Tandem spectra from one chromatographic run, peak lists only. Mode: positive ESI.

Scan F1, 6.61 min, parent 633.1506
mass/charge	73.0182	167.0350	223.0481	224.0494	225.0323	226.0292	227.0260	266.9873	284.9980	285.9978	286.9955	299.0515	300.0524	301.0489	355.0618	356.0636	357.0593	358.0577	359.0213	360.0203	361.0194	633.1503
RelativeIntensity	1	1	3	2	2	1	1	1	3	1	3	3	2	3	4	3	7	2	1	1	2	100

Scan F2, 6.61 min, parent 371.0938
mass/charge	73.0175	91.0305	149.0230	167.0355	169.0145	225.0266	266.9874	267.9888	268.9664	269.9658	281.0408	283.0210	284.0220	284.9984	285.9980	286.9966	299.0502	300.0543	301.0499	303.0089	355.0647	368.4169
RelativeIntensity	39	10	9	9	7	5	44	8	35	7	8	11	7	100	20	12	45	12	5	13	6	12

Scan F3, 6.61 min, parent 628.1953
mass/charge	73.0180	149.0241	167.0343	223.0483	224.0494	225.0280	226.0293	266.9859	281.0379	284.9983	285.9992	286.9957	299.0505	300.0503	301.0488	355.0615	356.0623	357.0606	359.0203	360.0230	371.0935	429.0829
RelativeIntensity	11	7	8	57	14	40	9	12	12	55	12	9	61	17	8	100	39	22	30	9	13	7

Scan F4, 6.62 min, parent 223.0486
mass/charge	73.0195	151.0014	169.0150	170.9962	189.0049	190.9835	191.9813	192.9787	196.9601	198.9741	207.0159	208.0164	208.9953	209.9966	210.9922	214.9716
RelativeIntensity	5	6	10	6	7	54	8	4	8	8	53	6	100	11	10	11

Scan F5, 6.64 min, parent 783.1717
mass/charge	184.0576	223.0499	224.0506	299.0504	300.0482	355.0627	356.0573	357.0590	361.0200	429.0814	430.0843	431.0877	781.1909	781.4386	783.1713
RelativeIntensity	1	2	1	1	1	1	1	2	1	1	1	1	2	1	100

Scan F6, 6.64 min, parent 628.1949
mass/charge	167.0367	207.0168	223.0484	225.0274	227.0159	266.9883	281.0358	284.9994	286.9914	297.0701	299.0513	300.0511	301.0463	303.0085	355.0609	356.0633	357.0575	359.0189	360.0186	371.0926	625.0336	625.3004
RelativeIntensity	20	11	85	42	11	15	23	71	12	12	74	29	17	16	100	51	36	44	16	20	16	14

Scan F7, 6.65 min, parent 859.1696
mass/charge	360.0151	857.1854	859.1721
RelativeIntensity	2	3	100

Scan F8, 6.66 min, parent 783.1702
mass/charge	105.0442	184.0564	195.0842	223.0477	224.0515	225.0274	225.0461	285.0014	299.0500	300.0539	301.0465	355.0618	356.0653	357.0650	359.0217	361.0216	373.0946	429.0814	432.0776	781.1876	781.4973	783.1690
RelativeIntensity	1	1	1	1	1	1	1	1	1	1	1	1	2	1	1	1	1	1	1	1	1	100

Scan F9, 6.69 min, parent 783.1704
mass/charge	105.0428	184.0539	198.9523	223.0496	227.0298	299.0500	355.0621	356.0630	357.0614	361.0190	432.0817	780.5793	781.2054	783.1712
RelativeIntensity	1	1	1	1	1	1	1	1	1	1	1	1	1	100

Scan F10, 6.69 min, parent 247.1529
mass/charge	83.0326	98.0342	107.0342	120.0566	124.0640	125.0683	148.0663	154.0537	165.0932
RelativeIntensity	3	3	6	5	100	4	22	3	11

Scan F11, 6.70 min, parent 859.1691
mass/charge	355.0606	495.4461	857.2005	859.1672
RelativeIntensity	1	1	2	100

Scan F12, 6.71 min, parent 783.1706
mass/charge	184.0551	194.9876	223.0478	223.0802	224.0450	227.0300	284.9969	286.9954	299.0496	355.0614	356.0634	357.0599	393.2869	414.2626	765.1611	767.1634	781.1980	781.4001	781.5013	783.1699
RelativeIntensity	2	1	1	1	1	1	1	1	1	1	1	1	1	1	1	1	2	1	1	100

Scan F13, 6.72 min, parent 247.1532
mass/charge	98.0354	107.0357	120.0561	124.0631	125.0645	148.0671	149.0671	165.0929	189.0971	217.1247
RelativeIntensity	4	12	4	100	6	30	3	10	3	2

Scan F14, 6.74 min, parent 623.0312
mass/charge	125.9683	269.9249	287.9352	289.9313	329.9477	331.9441	351.9522	352.9389	353.9474	373.9564	393.9638	395.9597	413.9716	415.9663	455.9819	457.9790	475.9891	477.9850	540.0038	541.0041	558.0159	623.0314
RelativeIntensity	5	6	5	8	5	13	10	5	6	5	25	5	15	15	22	6	24	39	100	9	30	78

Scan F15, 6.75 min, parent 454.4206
mass/charge	79.0261	85.0737	93.0458	121.0782	122.0834	138.1059	139.1082	166.1031	167.1058	184.1146	184.8702	185.1189	200.1864	268.2880	269.2909	270.3037	271.3062	408.4125	409.4171	413.2585	436.4081	437.4141
RelativeIntensity	4	5	4	12	3	78	8	64	7	56	3	7	3	21	6	100	22	33	10	8	18	5

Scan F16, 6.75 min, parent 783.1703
mass/charge	172.9677	184.0538	194.9870	301.0507	393.2896	413.2647	414.2605	780.5387	781.1912	781.4227	781.4957	783.1695
RelativeIntensity	3	8	3	3	13	10	4	3	14	4	5	100

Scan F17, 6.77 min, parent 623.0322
mass/charge	125.9688	269.9246	287.9365	289.9323	290.9144	291.9266	331.9448	333.9388	351.9503	353.9477	393.9642	395.9609	413.9707	415.9664	455.9840	457.9796	475.9894	477.9844	540.0035	541.0051	558.0143	623.0316
RelativeIntensity	4	6	4	6	4	5	10	5	8	5	21	5	13	15	19	5	21	36	100	10	32	88

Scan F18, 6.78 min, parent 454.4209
mass/charge	71.0569	85.0739	93.0439	95.0580	121.0777	138.1056	139.0883	139.1085	149.0733	166.1028	167.1057	184.1148	184.8701	185.1174	268.2856	269.2885	270.3034	271.3073	408.4146	409.4171	436.4080	437.4085
RelativeIntensity	5	5	6	2	7	69	4	10	2	48	2	58	6	8	25	4	100	27	27	8	18	4

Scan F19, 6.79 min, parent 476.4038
mass/charge	181.0653	184.8709	251.0349	252.0341	307.0990	308.1035	363.1654	473.3897	474.3937	476.4035
RelativeIntensity	4	3	11	4	8	4	6	8	5	100

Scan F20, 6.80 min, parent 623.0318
mass/charge	269.9237	287.9356	289.9314	290.9146	329.9471	331.9442	333.9403	351.9519	353.9462	373.9548	393.9631	395.9590	413.9724	415.9677	455.9821	457.9792	475.9901	477.9850	540.0034	541.0064	558.0145	623.0316
RelativeIntensity	4	4	7	4	4	9	4	9	5	4	19	4	14	11	20	5	20	35	100	9	31	96

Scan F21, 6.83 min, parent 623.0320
mass/charge	125.9691	245.9221	269.9237	287.9362	289.9321	290.9160	331.9460	333.9417	351.9518	353.9469	393.9645	395.9628	413.9703	415.9675	455.9833	457.9785	475.9909	477.9848	540.0040	541.0076	558.0152	623.0318
RelativeIntensity	4	4	5	6	8	5	14	4	10	5	23	5	15	13	21	6	25	43	100	10	36	90

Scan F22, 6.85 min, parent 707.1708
mass/charge	223.0487	224.0495	225.0297	284.9987	285.9988	286.9961	299.0514	300.0514	301.0503	343.0077	355.0609	356.0626	357.0593	358.0605	359.0199	360.0210	361.0180	371.0894	373.0894	430.0811	431.0811	707.1700
RelativeIntensity	1	1	1	1	1	1	2	1	1	1	3	2	3	1	1	1	1	1	1	1	1	100

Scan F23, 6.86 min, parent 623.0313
mass/charge	269.9254	287.9349	289.9313	290.9180	291.9255	329.9469	331.9449	351.9516	353.9467	373.9579	393.9641	413.9705	415.9658	455.9832	457.9775	475.9889	477.9851	478.9857	540.0034	541.0089	558.0148	623.0319
RelativeIntensity	5	5	7	5	4	4	13	10	6	4	25	16	13	24	7	24	38	5	100	9	37	85

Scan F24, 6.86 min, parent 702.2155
mass/charge	149.0235	167.0357	223.0481	224.0480	225.0284	281.0394	284.9982	285.9986	297.0701	299.0510	300.0513	301.0487	341.0089	355.0617	356.0623	357.0589	359.0203	360.0210	361.0193	371.0926	372.0922	429.0828
RelativeIntensity	8	10	41	8	22	15	33	9	8	54	15	8	11	100	36	21	46	15	9	22	9	21

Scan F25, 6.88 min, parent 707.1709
mass/charge	167.0355	223.0486	224.0502	225.0323	225.0424	284.9985	285.9995	286.9974	299.0514	300.0518	301.0479	355.0614	356.0627	357.0597	358.0581	359.0204	360.0227	361.0184	371.0938	373.0903	431.0809	707.1705
RelativeIntensity	1	2	1	1	1	1	1	1	2	1	2	3	2	4	1	1	1	2	1	1	1	100

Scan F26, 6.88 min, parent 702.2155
mass/charge	149.0236	167.0360	223.0481	224.0487	225.0286	281.0386	284.9979	285.9978	297.0714	299.0504	300.0518	341.0088	355.0618	356.0621	357.0603	359.0199	360.0213	361.0192	371.0929	372.0930	429.0832	430.0828
RelativeIntensity	8	10	42	9	17	12	31	8	9	47	14	12	100	35	19	47	14	8	20	8	20	9

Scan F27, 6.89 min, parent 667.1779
mass/charge	73.0180	147.0448	149.0235	167.0362	221.0687	225.0269	226.0282	239.0805	284.9980	285.9971	299.0509	341.0092	342.0090	342.9992	355.0605	356.0624	359.0203	360.0203	361.0187	418.9882	429.0823	430.0825
RelativeIntensity	10	7	18	24	10	25	6	29	21	5	18	25	7	8	22	9	100	37	20	7	18	9

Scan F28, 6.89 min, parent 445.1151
mass/charge	73.0181	91.0301	147.0444	149.0239	150.0254	167.0363	207.0165	225.0282	226.0311	227.0084	284.9995	299.0495	324.9769	325.9767	341.0093	342.0085	342.9921	344.9872	359.0204	360.0204	361.0189	443.3275
RelativeIntensity	27	11	28	62	8	56	9	59	20	8	10	10	20	7	27	14	28	9	100	28	23	11

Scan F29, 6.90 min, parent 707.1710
mass/charge	73.0178	167.0373	223.0483	224.0493	225.0311	227.0260	284.9980	285.9985	286.9961	299.0515	300.0516	301.0487	355.0610	356.0626	357.0595	358.0596	359.0201	360.0208	361.0176	373.0909	431.0822	707.1702
RelativeIntensity	1	1	2	1	1	1	1	1	1	2	1	2	3	3	4	1	2	1	2	1	1	100

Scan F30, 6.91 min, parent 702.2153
mass/charge	167.0362	223.0483	224.0497	225.0282	266.9868	281.0396	284.9978	285.9984	297.0715	299.0509	300.0516	341.0096	355.0617	356.0626	357.0600	359.0204	360.0209	361.0182	371.0936	372.0941	429.0831	430.0841
RelativeIntensity	10	42	9	20	9	12	32	9	9	51	15	12	100	37	20	45	16	10	21	10	20	10

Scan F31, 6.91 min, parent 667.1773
mass/charge	73.0182	147.0448	149.0244	167.0358	221.0687	225.0282	239.0805	240.0822	266.9857	284.9978	299.0513	341.0092	342.0100	342.9981	355.0617	356.0615	359.0207	360.0210	361.0201	418.9898	429.0829	430.0828
RelativeIntensity	11	7	18	24	9	29	26	7	6	20	17	26	10	7	24	9	100	33	17	7	17	7

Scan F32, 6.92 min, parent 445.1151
mass/charge	73.0176	147.0447	149.0245	150.0237	167.0359	168.0384	169.0315	207.0156	223.0482	225.0284	226.0293	227.0221	284.9979	299.0508	324.9763	341.0090	342.0082	342.9900	343.9901	359.0199	360.0196	361.0182
RelativeIntensity	36	29	69	11	83	13	7	13	9	64	14	7	11	10	23	30	11	28	15	100	36	24

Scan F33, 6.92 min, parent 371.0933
mass/charge	73.0180	91.0311	167.0378	225.0273	265.0051	266.9852	267.9868	268.9669	269.9728	281.0380	283.0210	284.9981	285.9971	286.9939	299.0523	300.0522	301.0502	303.0118	304.0072	355.0626	368.4209	369.4203
RelativeIntensity	17	10	22	8	9	42	13	41	6	15	13	100	36	16	46	17	8	13	8	8	24	7

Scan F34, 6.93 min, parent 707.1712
mass/charge	167.0359	223.0486	224.0497	225.0325	226.0292	284.9987	285.9986	286.9950	299.0511	300.0526	301.0494	343.0073	355.0616	356.0618	357.0597	358.0593	359.0200	360.0207	361.0187	373.0908	431.0822	707.1709
RelativeIntensity	1	2	1	1	1	2	1	1	2	1	2	1	3	3	5	1	2	1	2	1	1	100

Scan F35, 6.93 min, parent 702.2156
mass/charge	149.0238	167.0358	223.0483	224.0495	225.0286	266.9861	281.0390	284.9983	285.9995	297.0717	299.0512	300.0513	341.0088	355.0617	356.0626	357.0596	359.0206	360.0211	361.0188	371.0935	429.0832	430.0835
RelativeIntensity	9	13	45	9	22	10	14	36	9	8	58	14	13	100	36	21	52	19	11	17	20	9

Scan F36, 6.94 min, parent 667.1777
mass/charge	73.0177	147.0451	149.0243	167.0361	221.0693	225.0276	226.0288	239.0807	240.0818	284.9982	299.0509	341.0091	342.0089	342.9949	355.0623	356.0631	359.0207	360.0208	361.0193	418.9901	429.0816	430.0821
RelativeIntensity	12	7	22	22	9	32	8	30	7	22	21	25	9	7	24	10	100	36	19	7	16	7

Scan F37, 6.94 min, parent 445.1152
mass/charge	73.0183	91.0304	147.0455	149.0245	150.0255	167.0358	168.0365	207.0156	223.0477	225.0274	226.0268	284.9982	299.0512	324.9782	325.9818	326.9729	341.0080	342.0069	342.9919	359.0196	360.0208	361.0184
RelativeIntensity	24	16	24	59	9	63	10	15	9	76	17	10	14	25	8	8	30	9	22	100	34	15

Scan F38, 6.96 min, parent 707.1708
mass/charge	167.0363	223.0484	224.0475	225.0303	226.0270	284.9973	286.9960	299.0503	300.0527	301.0497	355.0618	356.0609	357.0605	358.0586	359.0185	360.0211	361.0198	373.0905	430.0841	431.0846	707.1704
RelativeIntensity	1	1	1	1	1	1	1	2	1	1	3	2	3	1	1	1	2	1	1	1	100

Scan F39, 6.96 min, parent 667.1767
mass/charge	149.0249	167.0360	223.0474	225.0277	239.0807	283.2519	284.2543	284.9984	299.0498	311.2841	341.0074	355.0618	359.0204	360.0201	361.0164	439.1968	440.1976	495.2584	496.2668	497.2688	551.3282	552.3317
RelativeIntensity	28	35	16	34	47	83	19	24	38	89	27	41	100	55	23	24	26	39	41	17	27	31

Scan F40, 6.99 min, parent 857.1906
mass/charge	223.0469	224.0481	226.0278	299.0538	355.0624	357.0599	358.0609	360.0269	373.0899	417.0264	429.0894	431.0782	545.4509	707.1679	853.4675	855.2125	857.1898
RelativeIntensity	1	1	1	1	1	2	1	1	1	1	1	1	1	1	1	1	100

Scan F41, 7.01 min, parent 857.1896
mass/charge	223.0477	225.0242	284.9981	299.0505	300.0540	355.0649	356.0612	357.0601	358.0550	359.0183	360.0224	685.4359	686.4416	853.4672	854.4834	855.2062	857.1904
RelativeIntensity	1	1	1	1	1	1	2	2	1	1	1	1	1	1	1	1	100

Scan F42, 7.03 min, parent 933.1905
mass/charge	355.0605	676.1040	931.2070	933.1890
RelativeIntensity	2	2	13	100

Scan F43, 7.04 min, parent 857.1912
mass/charge	223.0506	226.9386	281.0371	299.0537	300.0511	301.0468	343.2122	355.0623	356.0595	359.0253	431.0758	839.1841	840.1728	853.4728	855.2172	857.1897
RelativeIntensity	1	1	1	1	1	1	1	2	1	1	1	1	1	1	2	100

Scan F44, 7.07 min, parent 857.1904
mass/charge	300.0498	431.0824	519.2585	853.4731	854.4937	855.2244	855.4829	857.1889
RelativeIntensity	2	1	2	3	2	6	2	100

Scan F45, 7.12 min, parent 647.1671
mass/charge	91.0299	184.8696	225.0373	237.0643	238.0644	239.0648	283.0351	284.9980	285.9992	286.9966	299.0518	300.0468	301.0500	355.0627	356.0613	357.0593	358.0590	359.0190	645.4626	645.5015	645.5378	647.1662
RelativeIntensity	3	3	3	8	4	5	3	4	4	4	6	5	4	7	8	11	5	3	3	5	4	100

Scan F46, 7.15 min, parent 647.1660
mass/charge	184.8709	223.0500	224.0514	237.0647	238.0647	239.0637	240.0600	281.0419	284.9987	285.9988	286.9937	299.0544	300.0536	301.0536	355.0591	356.0620	357.0589	359.0237	361.0183	644.5306	645.5013	647.1658
RelativeIntensity	2	5	3	9	4	6	3	3	4	5	5	4	6	7	6	7	11	3	5	3	4	100

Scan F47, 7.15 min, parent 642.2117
mass/charge	73.0174	167.0352	223.0474	224.0498	237.0658	238.0644	239.0621	281.0366	283.2513	284.9970	286.0008	299.0493	300.0520	311.2881	355.0608	356.0620	357.0591	359.0202	371.0900	429.0859	640.4449	640.5882
RelativeIntensity	10	12	25	11	100	26	18	13	47	38	11	64	11	16	99	42	16	29	17	15	41	11

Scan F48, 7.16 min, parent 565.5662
mass/charge	193.0647	226.9410	281.2827	282.2675	283.2699	284.2792	298.3362	299.2936	300.2971	309.3173	310.3005	311.3055	312.3162	327.3286	328.3330	526.8988	562.3620	563.3898	563.4708	565.5700
RelativeIntensity	4	3	24	100	31	6	5	28	4	24	92	22	6	23	6	3	3	6	3	6

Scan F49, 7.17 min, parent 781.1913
mass/charge	116.1204	223.0452	225.0322	285.0001	285.9982	286.9955	299.0507	300.0515	301.0477	341.0055	355.0593	356.0616	357.0598	358.0576	359.0215	360.0230	361.0200	371.0945	373.0932	431.0857	778.5279	781.1901
RelativeIntensity	1	2	1	1	1	1	3	2	2	1	3	3	4	1	2	2	2	1	1	1	1	100

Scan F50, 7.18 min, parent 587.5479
mass/charge	184.8719	237.1315	255.2126	519.2575	520.2670	529.4437	558.0135	585.3014	585.4289	585.4844	587.5485
RelativeIntensity	1	1	1	4	1	1	2	1	1	5	100

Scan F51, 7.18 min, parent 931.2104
mass/charge	223.0474	286.9548	286.9974	299.0539	355.0592	357.0570	372.0943	373.0907	429.0772	781.1864	783.1874	931.2104
RelativeIntensity	2	1	1	1	3	2	1	2	1	4	2	100

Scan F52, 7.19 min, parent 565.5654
mass/charge	90.9494	123.0162	158.9450	209.0612	281.2831	282.2674	283.2710	284.2760	298.3411	299.2974	300.2992	309.3168	310.2996	311.2998	312.3135	327.3286	328.3320	562.4041	563.2836	563.3625	563.3948	565.5627
RelativeIntensity	2	2	3	3	18	100	25	4	3	16	8	15	98	22	4	19	6	4	4	3	4	8

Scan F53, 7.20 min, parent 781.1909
mass/charge	223.0491	224.0499	225.0394	284.9973	285.9989	286.9964	299.0514	300.0514	301.0494	355.0616	356.0628	357.0600	358.0605	359.0201	360.0200	361.0182	371.0935	373.0892	429.0832	430.0859	431.0813	781.1901
RelativeIntensity	2	1	1	2	1	2	4	2	2	5	4	4	1	2	2	2	1	1	1	1	1	100

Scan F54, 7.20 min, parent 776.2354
mass/charge	149.0229	167.0366	223.0479	225.0280	281.0389	284.9980	285.9973	299.0505	300.0518	301.0497	341.0092	355.0611	356.0619	357.0598	358.0598	359.0195	360.0216	361.0190	371.0934	372.0937	429.0829	430.0844
RelativeIntensity	7	9	33	13	13	27	7	49	14	8	9	100	35	22	7	39	15	10	29	12	23	9

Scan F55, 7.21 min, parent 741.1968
mass/charge	147.0438	149.0240	167.0359	221.0681	225.0272	239.0802	240.0806	281.0385	284.9975	299.0510	300.0515	301.0495	341.0076	344.9679	355.0613	359.0203	360.0204	361.0197	415.0323	416.0306	417.0309	429.0839
RelativeIntensity	9	26	28	7	22	29	8	22	8	100	23	15	14	14	17	47	15	10	18	9	7	8

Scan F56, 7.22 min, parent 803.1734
mass/charge	136.9792	211.0031	285.0262	286.0262	355.0612	359.0479	360.0503	361.0456	433.0705	467.0979	468.0990	469.0951	470.0995	541.1177	542.1198	543.1166	544.1174	545.1124	615.1369	616.1340	617.1470	803.1760
RelativeIntensity	5	5	19	6	3	65	18	8	4	79	32	22	5	100	54	44	12	3	8	2	3	2

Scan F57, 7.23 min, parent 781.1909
mass/charge	167.0359	223.0488	225.0284	281.0392	284.9977	286.9963	299.0506	300.0521	301.0489	355.0613	356.0626	357.0606	358.0599	359.0210	360.0211	361.0171	371.0941	372.0935	373.0904	429.0829	431.0820	781.1903
RelativeIntensity	1	2	1	1	2	1	4	2	2	5	5	5	2	3	2	2	1	1	2	1	1	100

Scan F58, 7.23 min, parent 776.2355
mass/charge	149.0239	167.0358	223.0485	225.0283	281.0388	284.9982	297.0707	299.0510	300.0508	301.0486	341.0093	355.0618	356.0621	357.0608	359.0200	360.0207	361.0193	371.0930	372.0933	429.0827	430.0847	445.1143
RelativeIntensity	7	10	32	14	13	28	9	52	15	8	9	100	37	23	41	13	9	29	10	21	11	7

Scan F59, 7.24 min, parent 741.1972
mass/charge	147.0450	149.0238	167.0361	221.0695	225.0272	239.0801	281.0387	282.0399	284.9977	299.0503	300.0511	301.0490	341.0080	344.9678	345.9670	355.0602	359.0204	360.0195	361.0177	415.0305	416.0314	429.0829
RelativeIntensity	9	26	33	8	21	25	23	7	10	100	28	16	12	14	6	17	48	16	9	20	8	7

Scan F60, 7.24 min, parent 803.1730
mass/charge	136.9789	211.0029	285.0253	286.0272	287.0240	359.0490	360.0491	361.0461	362.0459	433.0702	467.0976	468.0978	469.0953	470.0952	541.1177	542.1189	543.1172	544.1171	545.1170	615.1411	616.1391	617.1354
RelativeIntensity	4	5	16	4	2	51	17	10	2	3	72	32	20	5	100	52	39	12	3	7	4	2

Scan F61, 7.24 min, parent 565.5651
mass/charge	109.0758	281.2839	282.2678	283.2725	284.2769	299.2951	300.2970	309.3150	310.3006	311.3038	327.3283	328.3286	563.3126	563.3734	565.5598
RelativeIntensity	2	23	100	19	3	16	5	15	90	21	18	5	2	3	3

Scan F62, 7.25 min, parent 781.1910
mass/charge	223.0487	225.0302	281.0391	284.9988	285.9985	286.9948	299.0509	300.0515	301.0491	355.0621	356.0628	357.0601	358.0609	359.0206	360.0213	361.0193	371.0935	372.0947	373.0906	430.0840	431.0808	781.1907
RelativeIntensity	3	2	1	3	1	2	5	3	2	7	5	7	2	3	2	3	2	1	2	1	2	100

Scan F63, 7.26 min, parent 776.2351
mass/charge	149.0242	167.0363	223.0482	224.0488	225.0292	281.0395	284.9980	297.0713	299.0509	300.0513	301.0493	341.0096	355.0616	356.0620	357.0595	359.0199	360.0206	361.0185	371.0933	372.0938	429.0829	430.0835
RelativeIntensity	7	9	31	7	12	13	25	9	51	14	10	11	100	36	21	41	14	9	28	11	23	10

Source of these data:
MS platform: impact HD
Study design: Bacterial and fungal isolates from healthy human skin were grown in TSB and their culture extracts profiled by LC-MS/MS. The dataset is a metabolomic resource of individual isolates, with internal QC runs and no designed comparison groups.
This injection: run type: pooled QC
Project: Human Skin Microbiome Isolates
MassIVE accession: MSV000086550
